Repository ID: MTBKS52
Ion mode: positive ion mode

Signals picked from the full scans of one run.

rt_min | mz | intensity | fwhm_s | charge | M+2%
13.25 | 151.985 | 9.1e0 | 3 | - | -
13.25 | 102.130 | 9.1e0 | 6 | - | -
13.26 | 100.015 | 2.0e1 | 18 | - | -
13.26 | 448.267 | 1.5e1 | 4 | - | -
13.27 | 154.972 | 2.8e1 | 12 | - | -
13.27 | 166.992 | 5.9e0 | 6 | - | -
13.28 | 270.101 | 2.4e1 | 6 | - | -
13.28 | 578.187 | 1.6e1 | 3 | - | -
13.28 | 467.274 | 9.1e0 | 6 | - | -
13.28 | 965.559 | 6.1e0 | 5 | - | -
13.28 | 186.974 | 3.4e1 | 4 | - | -
13.28 | 269.100 | 6.1e0 | 5 | - | -
13.28 | 155.964 | 5.3e0 | 4 | - | -
13.30 | 110.021 | 3.7e1 | 26 | - | -
13.30 | 505.256 | 2.7e1 | 9 | - | -
13.30 | 112.523 | 2.3e1 | 4 | - | -
13.30 | 101.014 | 1.5e1 | 5 | - | -
13.30 | 531.384 | 5.1e0 | 4 | - | -
13.31 | 337.280 | 2.1e1 | 8 | - | -
13.31 | 140.958 | 2.0e1 | 15 | - | -
13.32 | 302.982 | 2.7e1 | 6 | - | -
13.32 | 290.620 | 2.2e1 | 7 | - | -
13.32 | 111.968 | 5.1e0 | 7 | - | -
13.32 | 110.525 | 5.1e0 | 4 | - | -
13.33 | 243.891 | 3.0e1 | 5 | - | -
13.33 | 125.970 | 1.4e1 | 9 | - | -
13.34 | 312.266 | 3.9e1 | 7 | - | -
13.34 | 163.995 | 9.0e0 | 4 | - | -
13.35 | 223.993 | 3.5e1 | 18 | - | -
13.35 | 483.280 | 2.6e1 | 4 | - | -
13.35 | 128.952 | 1.3e1 | 7 | - | -
13.35 | 195.997 | 1.1e1 | 8 | - | -
13.35 | 188.985 | 1.1e1 | 3 | - | -
13.36 | 144.992 | 1.1e1 | 5 | - | -
13.38 | 178.993 | 1.3e1 | 2 | - | -
13.39 | 141.000 | 3.8e1 | 6 | - | -
13.39 | 186.980 | 3.0e1 | 6 | - | -
13.39 | 156.996 | 2.0e1 | 7 | - | -
13.40 | 473.272 | 1.0e1 | 7 | - | -
13.40 | 258.885 | 7.2e0 | 4 | - | -
13.41 | 138.981 | 1.4e1 | 4 | - | -
13.41 | 271.098 | 1.0e1 | 6 | - | -
13.41 | 110.522 | 6.1e0 | 3 | - | -
13.42 | 302.986 | 2.0e1 | 5 | - | -
13.42 | 153.965 | 1.3e1 | 4 | - | -
13.42 | 126.972 | 7.1e0 | 6 | - | -
13.42 | 100.959 | 5.8e0 | 5 | - | -
13.42 | 121.125 | 5.1e0 | 5 | - | -
13.43 | 125.973 | 1.9e1 | 5 | - | -
13.44 | 101.073 | 1.8e1 | 16 | - | -
13.44 | 201.008 | 1.7e1 | 5 | - | -
13.44 | 443.324 | 1.4e1 | 3 | - | -
13.45 | 241.891 | 2.7e1 | 4 | - | -
13.45 | 178.998 | 1.2e1 | 4 | - | -
13.45 | 509.291 | 9.1e0 | 4 | - | -
13.45 | 300.987 | 8.1e0 | 5 | - | -
13.45 | 113.522 | 7.1e0 | 4 | - | -
13.46 | 140.995 | 3.6e1 | 4 | - | -
13.47 | 540.190 | 1.5e1 | 6 | - | -
13.48 | 165.994 | 2.3e1 | 5 | - | -
13.48 | 293.885 | 6.1e0 | 6 | - | -
13.49 | 144.989 | 1.3e1 | 7 | - | -
13.49 | 108.025 | 8.1e0 | 4 | - | -
13.50 | 125.971 | 1.3e1 | 5 | - | -
13.50 | 541.199 | 1.7e1 | 9 | - | -
13.50 | 526.423 | 9.1e0 | 5 | - | -
13.51 | 101.011 | 1.2e1 | 11 | - | -
13.51 | 108.971 | 7.1e0 | 4 | - | -
13.52 | 137.970 | 1.5e1 | 3 | - | -
13.52 | 128.958 | 1.0e1 | 4 | - | -
13.53 | 312.265 | 3.9e1 | 5 | - | -
13.53 | 101.015 | 1.3e1 | 4 | - | -
13.54 | 271.097 | 1.1e1 | 6 | - | -
13.56 | 100.015 | 1.9e1 | 11 | - | -
13.56 | 578.192 | 1.5e1 | 3 | - | -
13.56 | 639.152 | 9.1e0 | 2 | - | -
13.56 | 110.525 | 8.1e0 | 3 | - | -
13.56 | 141.000 | 4.4e1 | 4 | - | -
13.56 | 142.992 | 1.9e1 | 6 | - | -
13.56 | 158.984 | 1.0e1 | 6 | - | -
13.56 | 102.094 | 1.0e1 | 7 | - | -
13.56 | 536.182 | 8.1e0 | 4 | - | -
13.56 | 100.958 | 7.1e0 | 10 | - | -
13.57 | 101.510 | 1.4e1 | 7 | - | -
13.57 | 282.915 | 8.1e0 | 5 | - | -
13.57 | 185.987 | 8.1e0 | 6 | - | -
13.57 | 313.277 | 7.1e0 | 3 | - | -
13.58 | 241.888 | 2.8e1 | 5 | - | -
13.58 | 505.256 | 1.8e1 | 3 | - | -
13.58 | 196.003 | 1.1e1 | 9 | - | -
13.58 | 300.994 | 1.1e1 | 4 | - | -
13.58 | 570.426 | 7.1e0 | 5 | - | -
13.58 | 182.192 | 7.1e0 | 4 | - | -
13.59 | 483.279 | 2.2e1 | 6 | - | -
13.59 | 142.997 | 2.2e1 | 5 | - | -
13.59 | 284.917 | 2.1e1 | 6 | - | -
13.59 | 112.972 | 1.1e1 | 5 | - | -
13.60 | 101.968 | 1.1e1 | 9 | - | -
13.61 | 539.194 | 2.7e1 | 9 | - | -
13.61 | 505.248 | 2.0e1 | 4 | - | -
